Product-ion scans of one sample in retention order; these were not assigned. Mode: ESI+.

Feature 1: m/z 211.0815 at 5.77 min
m/z 82.0404 ... 207 / 86.0713 ... 1098 / 87.0747 ... 168 / 97.0359 ... 174 / 98.0293 ... 1289 / 114.0602 ... 616 / 115.0579 ... 235 / 119.0385 ... 151 / 125.0343 ... 168 / 128.0322 ... 129 / 136.0704 ... 163 / 139.0953 ... 140 / 140.1032 ... 174 / 153.0199 ... 163 / 154.0348 ... 465 / 183.0978 ... 538 / 184.0977 ... 157 / 185.0557 ... 190 / 185.1111 ... 364 / 189.0257 ... 129 / 193.0167 ... 134 / 211.0817 ... 10000.

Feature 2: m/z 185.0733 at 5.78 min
m/z 86.0679 ... 2273 / 110.9605 ... 909 / 115.0432 ... 859 / 117.0382 ... 1111 / 133.9336 ... 707 / 139.0077 ... 1262 / 140.0633 ... 1414 / 143.9128 ... 1212 / 150.9100 ... 959 / 152.0213 ... 1111 / 155.0228 ... 1718 / 161.9210 ... 1212 / 162.9522 ... 1666 / 166.9998 ... 1566 / 173.0080 ... 1768 / 173.0269 ... 3284 / 174.9017 ... 555 / 178.9030 ... 1212 / 179.9252 ... 3081 / 182.0648 ... 1465 / 185.0738 ... 10000.

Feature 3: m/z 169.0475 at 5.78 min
m/z 96.0551 ... 1116 / 114.0577 ... 1159 / 138.9383 ... 944 / 150.0065 ... 1459 / 151.0105 ... 858 / 152.0257 ... 944 / 166.0184 ... 1331 / 169.0458 ... 10000.

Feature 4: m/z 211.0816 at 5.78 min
m/z 84.0497 ... 144 / 86.0716 ... 1331 / 98.0299 ... 503 / 114.0589 ... 116 / 137.0247 ... 83 / 138.0873 ... 591 / 152.0224 ... 133 / 153.0204 ... 425 / 154.0307 ... 497 / 155.0325 ... 110 / 165.0897 ... 110 / 175.9051 ... 121 / 178.2047 ... 144 / 180.0070 ... 88 / 183.0925 ... 867 / 184.0925 ... 127 / 192.0146 ... 110 / 194.0603 ... 110 / 195.0071 ... 116 / 195.0424 ... 265 / 211.0819 ... 10000.

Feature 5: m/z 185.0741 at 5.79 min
m/z 86.0688 ... 2563 / 112.0436 ... 1111 / 112.0830 ... 1068 / 114.0533 ... 769 / 114.9202 ... 897 / 115.9293 ... 555 / 117.9190 ... 897 / 118.9804 ... 1709 / 119.9394 ... 897 / 128.0868 ... 726 / 129.0318 ... 1624 / 132.9303 ... 769 / 133.0204 ... 897 / 143.0183 ... 1495 / 143.9588 ... 812 / 151.9885 ... 1068 / 161.9248 ... 2094 / 163.9761 ... 1581 / 173.0247 ... 1239 / 179.9227 ... 1837 / 185.0748 ... 10000.

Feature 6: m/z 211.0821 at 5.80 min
m/z 86.0705 ... 1578 / 98.0297 ... 837 / 110.0274 ... 211 / 114.0546 ... 410 / 138.0575 ... 177 / 138.0857 ... 336 / 139.0922 ... 234 / 143.9482 ... 131 / 145.0346 ... 120 / 151.0405 ... 148 / 154.0296 ... 593 / 155.1054 ... 490 / 156.1084 ... 80 / 164.0515 ... 125 / 166.0188 ... 160 / 168.0913 ... 108 / 168.9700 ... 108 / 180.0129 ... 222 / 183.0965 ... 353 / 184.0638 ... 171 / 189.0293 ... 154 / 211.0822 ... 10000.

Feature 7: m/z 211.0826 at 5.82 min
m/z 86.0709 ... 1378 / 95.0554 ... 160 / 98.0344 ... 96 / 114.0568 ... 73 / 126.0406 ... 174 / 127.0494 ... 211 / 127.0686 ... 55 / 138.0872 ... 545 / 154.0278 ... 362 / 155.0296 ... 96 / 155.1068 ... 64 / 156.0983 ... 142 / 161.9581 ... 133 / 166.0750 ... 229 / 166.0965 ... 119 / 177.0235 ... 137 / 183.0942 ... 833 / 191.0507 ... 197 / 194.0113 ... 137 / 209.0690 ... 101 / 211.0818 ... 10000.

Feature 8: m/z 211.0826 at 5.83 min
m/z 86.0709 ... 1233 / 96.0149 ... 101 / 97.0326 ... 112 / 98.0304 ... 576 / 114.0572 ... 293 / 125.0336 ... 80 / 138.0880 ... 427 / 139.0842 ... 144 / 153.0242 ... 59 / 154.0284 ... 448 / 154.1970 ... 229 / 155.1110 ... 293 / 158.0347 ... 101 / 166.0752 ... 91 / 166.1047 ... 213 / 167.0680 ... 117 / 183.0942 ... 897 / 183.1176 ... 160 / 185.1172 ... 96 / 193.8837 ... 155 / 203.0787 ... 160 / 211.0828 ... 10000.

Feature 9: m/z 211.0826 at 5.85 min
m/z 86.0718 ... 1332 / 87.0739 ... 106 / 98.0313 ... 587 / 98.0663 ... 129 / 114.0602 ... 188 / 130.9620 ... 117 / 135.0756 ... 123 / 138.0854 ... 769 / 139.0896 ... 123 / 143.9552 ... 111 / 150.9199 ... 129 / 153.0225 ... 141 / 154.0087 ... 94 / 154.0270 ... 147 / 155.1108 ... 757 / 165.0536 ... 106 / 165.0851 ... 82 / 183.0947 ... 423 / 184.0999 ... 194 / 206.9499 ... 170 / 209.0771 ... 135 / 211.0827 ... 10000.

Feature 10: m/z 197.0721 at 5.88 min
m/z 86.0693 ... 107 / 98.0306 ... 1015 / 99.0225 ... 80 / 99.0346 ... 138 / 100.0484 ... 120 / 113.0325 ... 111 / 125.9178 ... 165 / 141.0972 ... 116 / 142.9451 ... 67 / 150.0270 ... 111 / 151.9359 ... 85 / 152.0623 ... 116 / 153.0615 ... 160 / 154.0284 ... 779 / 154.9457 ... 107 / 157.9505 ... 85 / 166.9716 ... 85 / 169.0842 ... 1033 / 173.0090 ... 89 / 180.0504 ... 94 / 192.8828 ... 138 / 197.0720 ... 10000.

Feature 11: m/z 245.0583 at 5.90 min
m/z 98.0342 ... 437 / 120.0451 ... 4043 / 122.0533 ... 574 / 153.0247 ... 601 / 154.0303 ... 2377 / 184.0452 ... 792 / 184.8277 ... 710 / 186.8930 ... 629 / 191.8900 ... 574 / 203.0756 ... 792 / 209.0354 ... 464 / 212.0812 ... 1776 / 217.0139 ... 547 / 220.8849 ... 519 / 224.9757 ... 437 / 227.0068 ... 765 / 230.8220 ... 574 / 245.0570 ... 10000.

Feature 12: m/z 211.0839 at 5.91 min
m/z 86.0703 ... 1147 / 87.0763 ... 130 / 98.0324 ... 381 / 114.0578 ... 239 / 127.0526 ... 158 / 130.9256 ... 163 / 138.0877 ... 168 / 139.0566 ... 168 / 140.1028 ... 125 / 153.0271 ... 125 / 154.0286 ... 457 / 155.0309 ... 125 / 155.1100 ... 370 / 156.0385 ... 293 / 166.0757 ... 212 / 167.0102 ... 147 / 167.0700 ... 185 / 167.1006 ... 158 / 168.0855 ... 125 / 183.0939 ... 1234 / 191.9997 ... 185 / 211.0840 ... 10000.

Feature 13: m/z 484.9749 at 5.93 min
m/z 123.0241 ... 263 / 162.0891 ... 221 / 218.8713 ... 171 / 223.0019 ... 213 / 224.9855 ... 306 / 225.0025 ... 256 / 226.9801 ... 555 / 238.8732 ... 157 / 253.0459 ... 228 / 259.0310 ... 164 / 284.9226 ... 192 / 286.9330 ... 242 / 290.0272 ... 157 / 290.0860 ... 185 / 299.9804 ... 178 / 300.9683 ... 420 / 301.9777 ... 164 / 354.8351 ... 164 / 424.1226 ... 178 / 457.0301 ... 263 / 473.1188 ... 213 / 484.9760 ... 10000.

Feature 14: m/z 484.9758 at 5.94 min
m/z 84.0195 ... 137 / 119.0520 ... 137 / 133.0519 ... 185 / 136.0284 ... 149 / 149.9679 ... 143 / 183.0990 ... 173 / 208.9607 ... 137 / 222.9982 ... 209 / 224.9815 ... 363 / 225.9811 ... 316 / 226.9742 ... 328 / 271.0424 ... 143 / 278.8414 ... 232 / 282.9718 ... 179 / 300.9756 ... 453 / 310.9805 ... 155 / 338.0317 ... 167 / 358.9060 ... 232 / 398.6904 ... 185 / 427.3759 ... 191 / 461.1028 ... 143 / 484.9743 ... 10000.

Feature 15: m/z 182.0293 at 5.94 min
m/z 86.0423 ... 769 / 96.9379 ... 696 / 119.0490 ... 1099 / 124.0333 ... 1245 / 125.0365 ... 1355 / 127.0858 ... 806 / 137.0394 ... 513 / 138.0541 ... 1025 / 138.0869 ... 1025 / 155.9305 ... 1172 / 156.0215 ... 952 / 156.0774 ... 916 / 164.0274 ... 1538 / 165.0549 ... 2124 / 182.0289 ... 10000.

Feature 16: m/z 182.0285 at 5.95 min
m/z 100.0827 ... 543 / 105.9988 ... 892 / 125.9339 ... 1085 / 138.0301 ... 1589 / 138.9674 ... 1085 / 140.0316 ... 737 / 140.9109 ... 853 / 145.0389 ... 620 / 147.0249 ... 1628 / 153.0543 ... 1202 / 153.0954 ... 3179 / 154.0907 ... 1085 / 155.0745 ... 3022 / 164.0222 ... 1628 / 164.0588 ... 659 / 167.0522 ... 892 / 182.0273 ... 10000.

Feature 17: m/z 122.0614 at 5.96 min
m/z 105.0393 ... 10000 / 122.0595 ... 2910.

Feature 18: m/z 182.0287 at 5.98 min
m/z 96.0410 ... 724 / 97.9887 ... 724 / 99.0232 ... 590 / 101.9208 ... 429 / 124.9900 ... 885 / 133.9430 ... 938 / 138.0233 ... 751 / 140.0289 ... 536 / 152.0532 ... 831 / 153.0944 ... 804 / 155.0750 ... 804 / 156.0164 ... 778 / 165.0548 ... 536 / 169.0116 ... 938 / 182.0298 ... 10000.

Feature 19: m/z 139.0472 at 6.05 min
m/z 97.0479 ... 1354 / 118.0433 ... 611 / 121.0402 ... 7207 / 122.0447 ... 1048 / 125.9101 ... 829 / 126.9401 ... 1179 / 136.9746 ... 1310 / 139.0464 ... 10000.

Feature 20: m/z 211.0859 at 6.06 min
m/z 86.0707 ... 1443 / 87.0614 ... 133 / 98.0313 ... 782 / 114.0563 ... 285 / 126.9284 ... 133 / 138.0882 ... 364 / 139.0932 ... 145 / 149.0713 ... 127 / 150.0211 ... 133 / 152.0530 ... 139 / 154.0304 ... 236 / 156.0838 ... 158 / 165.0951 ... 200 / 168.0906 ... 115 / 174.8514 ... 109 / 182.7980 ... 164 / 183.0960 ... 533 / 185.1171 ... 103 / 192.9304 ... 109 / 193.0600 ... 103 / 194.0727 ... 139 / 211.0851 ... 10000.

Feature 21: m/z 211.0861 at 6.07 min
m/z 86.0712 ... 1490 / 87.0734 ... 119 / 97.0381 ... 139 / 98.0314 ... 990 / 99.0226 ... 144 / 102.9371 ... 144 / 114.0022 ... 119 / 114.0592 ... 516 / 115.8678 ... 124 / 127.0957 ... 201 / 138.0907 ... 562 / 140.1044 ... 191 / 140.9134 ... 144 / 148.0731 ... 170 / 153.0233 ... 129 / 154.0314 ... 232 / 155.1109 ... 227 / 182.0713 ... 139 / 183.0993 ... 258 / 189.0316 ... 165 / 195.0737 ... 124 / 211.0860 ... 10000.

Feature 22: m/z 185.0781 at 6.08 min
m/z 84.9343 ... 1283 / 110.0340 ... 1017 / 111.0117 ... 1549 / 112.0798 ... 1283 / 114.9219 ... 929 / 122.0426 ... 1327 / 122.0640 ... 840 / 124.0416 ... 929 / 137.9313 ... 2301 / 140.0699 ... 3762 / 140.9563 ... 1151 / 143.9239 ... 1062 / 148.9252 ... 1460 / 155.0651 ... 752 / 159.0370 ... 1194 / 161.0269 ... 1194 / 161.9165 ... 531 / 165.0966 ... 1106 / 165.1283 ... 575 / 168.0538 ... 1239 / 178.9488 ... 1151 / 185.0774 ... 10000.

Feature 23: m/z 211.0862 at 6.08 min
m/z 85.0166 ... 141 / 86.0723 ... 2334 / 98.0321 ... 560 / 114.0592 ... 674 / 125.0322 ... 158 / 127.0559 ... 152 / 138.0901 ... 125 / 148.9236 ... 87 / 150.0812 ... 169 / 154.0302 ... 637 / 155.0363 ... 109 / 155.1115 ... 141 / 156.8456 ... 120 / 166.0644 ... 152 / 166.0813 ... 163 / 167.9913 ... 125 / 183.0983 ... 887 / 184.1010 ... 92 / 188.0507 ... 158 / 194.0656 ... 131 / 195.0391 ... 174 / 211.0857 ... 10000.

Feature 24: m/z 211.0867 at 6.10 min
m/z 84.0574 ... 140 / 86.0712 ... 1249 / 87.0742 ... 134 / 98.0314 ... 846 / 110.0430 ... 140 / 114.0583 ... 321 / 132.9164 ... 111 / 138.0897 ... 718 / 148.9005 ... 105 / 154.0321 ... 543 / 155.1143 ... 432 / 165.0782 ... 175 / 166.0366 ... 128 / 167.1082 ... 146 / 180.0468 ... 233 / 183.0996 ... 1465 / 185.8760 ... 140 / 189.0430 ... 152 / 189.9666 ... 175 / 195.0661 ... 128 / 196.9316 ... 117 / 211.0869 ... 10000.

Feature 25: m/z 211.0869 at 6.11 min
m/z 84.9357 ... 148 / 86.0717 ... 934 / 98.0332 ... 1015 / 100.9641 ... 110 / 114.0525 ... 172 / 127.0507 ... 119 / 140.1123 ... 148 / 141.0642 ... 76 / 153.0224 ... 229 / 154.0261 ... 214 / 155.1111 ... 334 / 166.0753 ... 57 / 167.1111 ... 162 / 183.0998 ... 767 / 185.1173 ... 62 / 194.0652 ... 81 / 209.0755 ... 95 / 211.0866 ... 10000.

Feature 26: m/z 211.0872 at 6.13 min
m/z 86.0721 ... 1025 / 98.0341 ... 1164 / 110.0650 ... 160 / 114.0589 ... 400 / 126.0404 ... 226 / 138.0954 ... 487 / 142.9542 ... 145 / 154.0307 ... 211 / 155.0359 ... 356 / 155.0900 ... 102 / 156.1058 ... 218 / 167.1031 ... 364 / 170.1518 ... 160 / 183.0995 ... 982 / 187.9321 ... 167 / 211.0865 ... 10000.

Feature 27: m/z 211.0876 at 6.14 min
m/z 86.0347 ... 173 / 86.0709 ... 911 / 98.0370 ... 441 / 107.0567 ... 107 / 114.0575 ... 381 / 119.0254 ... 137 / 125.0409 ... 143 / 130.9675 ... 137 / 138.0943 ... 119 / 139.0850 ... 149 / 140.1049 ... 286 / 153.0091 ... 131 / 154.0324 ... 1102 / 157.1155 ... 149 / 165.0154 ... 143 / 165.0938 ... 125 / 166.0674 ... 161 / 183.1015 ... 286 / 185.0156 ... 185 / 185.1133 ... 137 / 194.0683 ... 197 / 211.0864 ... 10000.

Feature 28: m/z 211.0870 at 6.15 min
m/z 80.0285 ... 249 / 84.9342 ... 95 / 86.0717 ... 1318 / 98.0316 ... 1199 / 100.0380 ... 137 / 114.0602 ... 422 / 125.9523 ... 101 / 129.0708 ... 119 / 137.0905 ... 148 / 138.0881 ... 546 / 143.9563 ... 101 / 146.0879 ... 131 / 153.0239 ... 517 / 154.0318 ... 796 / 155.0348 ... 303 / 155.1139 ... 511 / 156.0331 ... 113 / 169.0451 ... 95 / 170.0319 ... 184 / 183.1002 ... 1170 / 211.0873 ... 10000.

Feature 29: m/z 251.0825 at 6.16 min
m/z 86.0625 ... 435 / 86.1036 ... 208 / 90.9562 ... 567 / 99.0442 ... 510 / 110.0402 ... 2910 / 138.0171 ... 510 / 138.0514 ... 435 / 178.0865 ... 1342 / 179.0713 ... 605 / 182.9503 ... 435 / 195.0589 ... 908 / 205.0621 ... 435 / 208.0926 ... 586 / 210.8658 ... 473 / 211.0879 ... 548 / 223.0842 ... 964 / 224.8821 ... 340 / 227.0106 ... 397 / 227.0488 ... 473 / 229.0415 ... 699 / 245.8870 ... 359 / 251.0827 ... 10000.

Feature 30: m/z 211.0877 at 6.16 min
m/z 85.0672 ... 128 / 86.0456 ... 145 / 86.0727 ... 1285 / 98.0327 ... 709 / 101.0843 ... 162 / 114.0574 ... 358 / 122.0513 ... 140 / 125.9757 ... 140 / 127.0510 ... 151 / 138.0917 ... 469 / 140.1024 ... 140 / 153.0179 ... 95 / 154.0327 ... 983 / 154.0794 ... 112 / 155.0324 ... 145 / 155.1152 ... 173 / 167.1068 ... 117 / 178.0067 ... 240 / 179.0806 ... 101 / 183.0997 ... 369 / 184.1022 ... 201 / 211.0875 ... 10000.

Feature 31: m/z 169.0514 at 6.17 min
m/z 104.0198 ... 696 / 105.0325 ... 782 / 106.0388 ... 913 / 113.0757 ... 1826 / 116.9364 ... 913 / 123.0225 ... 1305 / 126.9567 ... 1000 / 131.0256 ... 609 / 141.0694 ... 1305 / 142.0254 ... 870 / 152.0654 ... 696 / 153.0838 ... 913 / 155.0301 ... 956 / 169.0530 ... 10000.

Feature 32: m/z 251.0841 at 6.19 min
m/z 81.0213 ... 975 / 82.0277 ... 508 / 84.9361 ... 805 / 85.0806 ... 847 / 96.9989 ... 1229 / 110.0409 ... 4705 / 125.0449 ... 1229 / 137.0712 ... 551 / 152.0427 ... 1823 / 166.0178 ... 466 / 198.0274 ... 975 / 212.0934 ... 805 / 220.8719 ... 593 / 222.9935 ... 932 / 223.0651 ... 1187 / 223.1054 ... 805 / 236.0438 ... 1483 / 244.0318 ... 720 / 251.0836 ... 10000.

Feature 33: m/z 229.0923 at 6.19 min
m/z 83.0602 ... 1655 / 84.0178 ... 1787 / 84.0565 ... 2252 / 97.0728 ... 4106 / 111.0757 ... 1126 / 120.0464 ... 1258 / 126.0403 ... 1456 / 129.0684 ... 3310 / 145.9204 ... 1456 / 147.0737 ... 927 / 148.9661 ... 1787 / 154.0512 ... 1391 / 163.9292 ... 1655 / 181.0486 ... 10000 / 182.0765 ... 1854 / 189.0598 ... 1126 / 192.0262 ... 1787 / 198.9252 ... 2053 / 199.0640 ... 927 / 211.0552 ... 1854 / 229.0950 ... 4901.

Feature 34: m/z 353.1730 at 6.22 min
m/z 86.0742 ... 1102 / 93.0067 ... 906 / 95.0638 ... 1456 / 107.0240 ... 787 / 131.0497 ... 1378 / 135.0551 ... 1771 / 141.1222 ... 906 / 158.0442 ... 984 / 159.1003 ... 945 / 193.0716 ... 1102 / 195.0603 ... 1221 / 197.9872 ... 984 / 204.9186 ... 984 / 267.0053 ... 1654 / 304.0115 ... 866 / 306.9891 ... 1575 / 313.2148 ... 2362 / 331.2191 ... 2441 / 332.2218 ... 827 / 336.2164 ... 787 / 338.2359 ... 827 / 353.1714 ... 10000.

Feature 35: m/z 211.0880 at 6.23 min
m/z 86.0720 ... 2825 / 98.0329 ... 1255 / 105.0422 ... 222 / 110.0233 ... 143 / 127.0522 ... 193 / 138.0882 ... 237 / 152.0124 ... 179 / 154.0338 ... 509 / 155.1172 ... 143 / 167.1033 ... 115 / 168.0872 ... 179 / 170.0634 ... 122 / 175.0434 ... 165 / 177.1149 ... 229 / 183.0994 ... 437 / 184.1045 ... 394 / 189.9836 ... 115 / 211.0887 ... 10000.

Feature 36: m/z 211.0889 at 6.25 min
m/z 86.0727 ... 2301 / 98.0314 ... 573 / 106.0391 ... 76 / 114.0577 ... 324 / 134.0265 ... 97 / 138.0886 ... 535 / 140.0703 ... 168 / 154.0335 ... 816 / 155.0394 ... 97 / 155.1131 ... 124 / 165.9556 ... 162 / 171.9802 ... 81 / 175.0387 ... 135 / 183.0968 ... 513 / 192.9312 ... 140 / 194.0643 ... 216 / 195.0721 ... 108 / 209.1116 ... 146 / 211.0896 ... 10000.

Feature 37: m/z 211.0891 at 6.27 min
m/z 86.0729 ... 1747 / 97.0388 ... 199 / 98.0325 ... 527 / 105.0079 ... 134 / 114.0242 ... 129 / 114.0601 ... 296 / 127.0516 ... 140 / 138.0924 ... 242 / 140.1076 ... 145 / 150.0469 ... 97 / 154.0309 ... 435 / 155.0175 ... 129 / 155.0805 ... 107 / 155.1100 ... 263 / 165.0999 ... 118 / 167.0154 ... 113 / 171.0606 ... 102 / 183.0985 ... 656 / 184.0995 ... 97 / 185.1224 ... 124 / 194.0674 ... 107 / 211.0896 ... 10000.

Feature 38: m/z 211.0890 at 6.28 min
m/z 84.0553 ... 156 / 85.0056 ... 227 / 86.0731 ... 1034 / 95.0226 ... 212 / 96.0536 ... 142 / 98.0308 ... 382 / 99.0306 ... 156 / 114.0588 ... 453 / 129.9494 ... 191 / 138.0918 ... 673 / 140.0129 ... 142 / 154.0321 ... 290 / 155.0382 ... 177 / 155.1043 ... 170 / 155.1140 ... 198 / 165.0957 ... 149 / 166.0825 ... 156 / 183.1005 ... 765 / 183.2148 ... 163 / 184.0970 ... 163 / 185.0507 ... 113 / 211.0902 ... 10000.

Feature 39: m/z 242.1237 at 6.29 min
m/z 84.0571 ... 1625 / 85.0598 ... 604 / 85.0769 ... 458 / 112.0464 ... 521 / 141.0714 ... 1271 / 153.0224 ... 479 / 154.0374 ... 979 / 157.0601 ... 521 / 160.9156 ... 562 / 170.0590 ... 646 / 181.0365 ... 479 / 191.0635 ... 562 / 192.9637 ... 667 / 194.0460 ... 750 / 197.1121 ... 938 / 200.0679 ... 479 / 204.9537 ... 709 / 224.9095 ... 458 / 225.1005 ... 7959 / 226.1021 ... 1125 / 231.8781 ... 625 / 242.1244 ... 10000.

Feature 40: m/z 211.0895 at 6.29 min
m/z 86.0734 ... 1420 / 87.0760 ... 113 / 98.0324 ... 363 / 98.0754 ... 57 / 110.0412 ... 160 / 111.9959 ... 137 / 114.0602 ... 269 / 115.0648 ... 118 / 117.0589 ... 151 / 132.0317 ... 85 / 138.0958 ... 297 / 152.0349 ... 80 / 153.0295 ... 94 / 154.0349 ... 335 / 155.1103 ... 193 / 157.9911 ... 151 / 172.0730 ... 61 / 183.1027 ... 439 / 192.0945 ... 104 / 195.0368 ... 198 / 199.0659 ... 132 / 211.0902 ... 10000.

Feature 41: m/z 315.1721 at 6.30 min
m/z 83.0310 ... 499 / 93.0449 ... 764 / 97.0325 ... 905 / 111.0915 ... 1295 / 121.0676 ... 1981 / 122.0645 ... 515 / 139.0746 ... 5210 / 140.0803 ... 593 / 149.0622 ... 1092 / 150.0612 ... 468 / 157.0821 ... 2356 / 158.0898 ... 842 / 167.0631 ... 811 / 172.9521 ... 499 / 185.0726 ... 3042 / 190.9662 ... 499 / 203.0719 ... 10000 / 204.0780 ... 920 / 242.1293 ... 733 / 259.1267 ... 3057 / 260.1279 ... 530 / 307.0563 ... 530.

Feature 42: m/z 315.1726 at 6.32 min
m/z 79.0310 ... 421 / 81.0457 ... 381 / 83.0263 ... 685 / 93.0448 ... 358 / 96.0640 ... 421 / 97.0351 ... 600 / 111.0838 ... 397 / 121.0684 ... 1815 / 123.0462 ... 592 / 139.0745 ... 4697 / 157.0825 ... 1753 / 158.0844 ... 693 / 167.0638 ... 381 / 185.0699 ... 3140 / 203.0752 ... 10000 / 204.0801 ... 966 / 241.1230 ... 304 / 259.1255 ... 5068 / 260.1263 ... 1191.

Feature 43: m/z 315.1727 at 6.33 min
m/z 79.0327 ... 379 / 81.0480 ... 535 / 83.0253 ... 714 / 83.0834 ... 468 / 93.0453 ... 591 / 97.0409 ... 357 / 97.0735 ... 413 / 111.0735 ... 468 / 121.0700 ... 3467 / 129.0614 ... 357 / 139.0749 ... 5674 / 140.0809 ... 546 / 149.0652 ... 524 / 157.0794 ... 1639 / 167.0617 ... 613 / 185.0675 ... 2252 / 203.0757 ... 10000 / 204.0831 ... 624 / 206.0928 ... 345 / 213.1226 ... 345 / 259.1250 ... 3401 / 260.1266 ... 1037.

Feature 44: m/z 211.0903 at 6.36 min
m/z 86.0730 ... 1055 / 87.0761 ... 149 / 93.0233 ... 223 / 96.0556 ... 136 / 98.0330 ... 341 / 103.9122 ... 199 / 111.9917 ... 248 / 114.0635 ... 391 / 138.0908 ... 546 / 149.0701 ... 105 / 153.0255 ... 87 / 154.0352 ... 651 / 154.8285 ... 149 / 156.1053 ... 161 / 167.1163 ... 112 / 170.9202 ... 68 / 183.0779 ... 87 / 183.1023 ... 440 / 185.9895 ... 199 / 209.0166 ... 124 / 211.0909 ... 10000.

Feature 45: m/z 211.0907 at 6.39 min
m/z 84.0576 ... 309 / 86.0732 ... 2076 / 87.0887 ... 212 / 98.0294 ... 177 / 113.0429 ... 183 / 114.0603 ... 675 / 138.0907 ... 566 / 138.1503 ... 143 / 140.1073 ... 177 / 152.0894 ... 240 / 154.0364 ... 240 / 155.1163 ... 824 / 165.1046 ... 217 / 166.0760 ... 114 / 167.1183 ... 149 / 171.0675 ... 120 / 175.0499 ... 126 / 183.1010 ... 400 / 183.9022 ... 172 / 184.0998 ... 172 / 184.1204 ... 154 / 211.0913 ... 10000.

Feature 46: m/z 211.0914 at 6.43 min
m/z 86.0740 ... 1416 / 98.0359 ... 444 / 114.0497 ... 158 / 114.0615 ... 218 / 126.0104 ... 211 / 127.0544 ... 233 / 132.0408 ... 158 / 137.0699 ... 279 / 138.0940 ... 188 / 140.1070 ... 226 / 148.0504 ... 256 / 153.0291 ... 158 / 154.0356 ... 964 / 155.1172 ... 459 / 156.1151 ... 188 / 166.0823 ... 128 / 183.0767 ... 173 / 183.1042 ... 896 / 184.0339 ... 113 / 184.1075 ... 271 / 209.0775 ... 120 / 211.0928 ... 10000.

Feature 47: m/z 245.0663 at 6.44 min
m/z 84.0570 ... 1588 / 98.0360 ... 2274 / 120.0452 ... 1716 / 124.0549 ... 1116 / 133.9389 ... 987 / 154.0137 ... 901 / 154.0362 ... 2961 / 155.0644 ... 1073 / 157.0382 ... 1116 / 170.0278 ... 729 / 172.0594 ... 1202 / 176.9893 ... 944 / 178.9541 ... 1503 / 181.0507 ... 815 / 194.0120 ... 1331 / 199.0710 ... 987 / 207.0524 ... 1073 / 217.0776 ... 1459 / 220.8027 ... 1073 / 221.0903 ... 944 / 229.0023 ... 858 / 245.0674 ... 10000.

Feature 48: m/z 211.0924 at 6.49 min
m/z 86.0739 ... 1642 / 97.0427 ... 192 / 98.0343 ... 595 / 114.0631 ... 471 / 115.0451 ... 198 / 116.0563 ... 198 / 126.0983 ... 167 / 138.0934 ... 452 / 140.1045 ... 143 / 145.0057 ... 167 / 154.0399 ... 458 / 155.1117 ... 198 / 167.1170 ... 155 / 170.1541 ... 149 / 170.9410 ... 167 / 171.9357 ... 136 / 181.0927 ... 167 / 183.1077 ... 613 / 184.1087 ... 130 / 189.0359 ... 211 / 194.0654 ... 143 / 211.0921 ... 10000.

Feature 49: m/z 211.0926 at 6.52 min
m/z 86.0742 ... 2419 / 95.0248 ... 324 / 98.0320 ... 528 / 111.0432 ... 241 / 114.0630 ... 676 / 127.0589 ... 371 / 138.0942 ... 1187 / 140.0147 ... 213 / 150.0957 ... 408 / 153.0298 ... 232 / 154.0336 ... 890 / 155.0399 ... 361 / 155.1046 ... 510 / 166.0793 ... 426 / 167.1120 ... 371 / 168.0958 ... 213 / 180.0207 ... 158 / 183.0695 ... 213 / 183.1048 ... 853 / 184.1048 ... 222 / 194.0738 ... 250 / 211.0928 ... 10000.

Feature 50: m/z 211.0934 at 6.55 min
m/z 86.0743 ... 1732 / 87.0783 ... 155 / 95.0623 ... 161 / 98.0345 ... 1132 / 114.0614 ... 102 / 125.0467 ... 225 / 136.0676 ... 123 / 137.0363 ... 118 / 143.0071 ... 134 / 152.0686 ... 134 / 153.1263 ... 161 / 154.0411 ... 579 / 155.1164 ... 231 / 156.0947 ... 166 / 183.0671 ... 134 / 184.1066 ... 123 / 185.0879 ... 172 / 185.1196 ... 161 / 193.0941 ... 123 / 194.0667 ... 118 / 209.0816 ... 177 / 211.0921 ... 10000.

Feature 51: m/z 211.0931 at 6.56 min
m/z 81.0484 ... 118 / 86.0747 ... 2194 / 87.0777 ... 177 / 98.0366 ... 1359 / 130.0723 ... 192 / 138.0941 ... 613 / 139.9649 ... 199 / 140.1067 ... 163 / 154.0332 ... 1204 / 155.1154 ... 480 / 165.0932 ... 185 / 168.1190 ... 155 / 175.0768 ... 295 / 183.1119 ... 325 / 184.1081 ... 458 / 185.0405 ... 229 / 189.0368 ... 185 / 211.0933 ... 10000.

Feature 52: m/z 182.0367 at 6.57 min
m/z 79.0302 ... 2059 / 91.0307 ... 883 / 97.0496 ... 1093 / 113.0164 ... 1093 / 113.0394 ... 1135 / 119.9286 ... 1093 / 138.0516 ... 1512 / 139.0525 ... 924 / 139.9728 ... 1093 / 152.0555 ... 672 / 153.1003 ... 3950 / 163.0262 ... 966 / 164.0296 ... 3235 / 167.9515 ... 588 / 170.8608 ... 1135 / 182.0376 ... 10000.

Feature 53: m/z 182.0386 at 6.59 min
m/z 111.0463 ... 983 / 122.0548 ... 842 / 133.0435 ... 1017 / 135.9836 ... 421 / 153.1010 ... 2703 / 155.0972 ... 1193 / 157.0328 ... 772 / 164.0345 ... 1965 / 182.0357 ... 10000.

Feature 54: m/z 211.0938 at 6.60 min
m/z 86.0741 ... 1157 / 95.0261 ... 117 / 98.0379 ... 737 / 114.0603 ... 413 / 122.0446 ... 138 / 138.0949 ... 517 / 153.0049 ... 152 / 153.0293 ... 310 / 154.0202 ... 124 / 154.0408 ... 179 / 166.0707 ... 138 / 167.0831 ... 344 / 175.0787 ... 234 / 183.1061 ... 386 / 185.1152 ... 124 / 186.9434 ... 117 / 211.0938 ... 10000.

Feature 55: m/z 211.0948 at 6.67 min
m/z 84.0653 ... 181 / 86.0754 ... 1641 / 98.0364 ... 456 / 114.0366 ... 121 / 114.0649 ... 264 / 115.0659 ... 115 / 122.9990 ... 159 / 129.0670 ... 143 / 137.0401 ... 104 / 138.0919 ... 198 / 139.1031 ... 110 / 153.0262 ... 115 / 154.0370 ... 500 / 155.1203 ... 220 / 156.0472 ... 126 / 168.0935 ... 170 / 181.0905 ... 132 / 181.9843 ... 115 / 183.1098 ... 423 / 193.0437 ... 165 / 209.1713 ... 137 / 211.0948 ... 10000.

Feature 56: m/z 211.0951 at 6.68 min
m/z 86.0749 ... 1439 / 98.0395 ... 193 / 114.0626 ... 558 / 115.0648 ... 154 / 126.0967 ... 114 / 138.0937 ... 136 / 139.0963 ... 148 / 146.0961 ... 176 / 149.0475 ... 125 / 153.0293 ... 375 / 154.0386 ... 415 / 155.0352 ... 239 / 155.1190 ... 284 / 156.1033 ... 74 / 157.9518 ... 119 / 163.9704 ... 114 / 164.9222 ... 119 / 183.1059 ... 495 / 184.1119 ... 199 / 185.1177 ... 256 / 211.0956 ... 10000.

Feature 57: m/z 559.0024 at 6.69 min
m/z 169.0202 ... 164 / 223.0095 ... 423 / 224.9924 ... 353 / 225.0220 ... 152 / 225.9944 ... 345 / 226.9987 ... 193 / 266.9507 ... 176 / 282.9418 ... 160 / 286.9537 ... 213 / 298.9892 ... 213 / 300.9868 ... 349 / 301.1412 ... 254 / 354.9937 ... 410 / 355.9846 ... 250 / 356.9842 ... 927 / 357.9896 ... 205 / 360.1111 ... 250 / 371.0333 ... 156 / 372.0153 ... 168 / 373.0123 ... 349 / 374.0125 ... 357 / 559.0042 ... 10000.

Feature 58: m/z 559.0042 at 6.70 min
m/z 176.9762 ... 140 / 224.9975 ... 439 / 225.9962 ... 264 / 226.9829 ... 275 / 255.0020 ... 148 / 268.9321 ... 224 / 284.9651 ... 192 / 298.0149 ... 224 / 300.0079 ... 144 / 300.9915 ... 184 / 337.1016 ... 172 / 355.9514 ... 152 / 356.9860 ... 527 / 357.9827 ... 208 / 358.9982 ... 156 / 360.1031 ... 391 / 371.0160 ... 264 / 372.0151 ... 240 / 373.0206 ... 403 / 374.0178 ... 251 / 375.0066 ... 275 / 559.0026 ... 10000.

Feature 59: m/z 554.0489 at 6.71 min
m/z 127.0608 ... 978 / 208.9418 ... 1060 / 223.0129 ... 4512 / 223.9685 ... 978 / 224.9904 ... 5244 / 266.9350 ... 2418 / 268.9212 ... 1223 / 282.9731 ... 1223 / 282.9915 ... 1522 / 284.9447 ... 4456 / 285.9496 ... 1060 / 286.9499 ... 1196 / 298.9911 ... 5815 / 299.9947 ... 1223 / 332.1405 ... 1277 / 354.9857 ... 5786 / 355.9842 ... 1902 / 360.1042 ... 1277 / 371.0161 ... 10000 / 372.0099 ... 1875 / 373.0074 ... 1631 / 547.1977 ... 1141.

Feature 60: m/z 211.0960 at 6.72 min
m/z 82.0541 ... 167 / 86.0753 ... 1307 / 87.0800 ... 319 / 98.0366 ... 1718 / 100.0356 ... 220 / 108.0582 ... 190 / 114.0661 ... 1086 / 122.0253 ... 205 / 135.0381 ... 190 / 138.0952 ... 684 / 139.1020 ... 349 / 140.1093 ... 220 / 152.8811 ... 167 / 153.0219 ... 167 / 154.0339 ... 433 / 155.0438 ... 334 / 155.1181 ... 555 / 156.0425 ... 213 / 166.0805 ... 190 / 183.1084 ... 1238 / 185.0282 ... 190 / 211.0951 ... 10000.

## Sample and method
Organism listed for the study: Escherichia coli
Instrument: maXis 4G
Medium: tryptic soy broth
Extract: solid-phase extraction, methanol eluate
Material: culture supernatant
Title: AMG Bloom Attack
Keywords: bacteria, cultures, bloom
Accession: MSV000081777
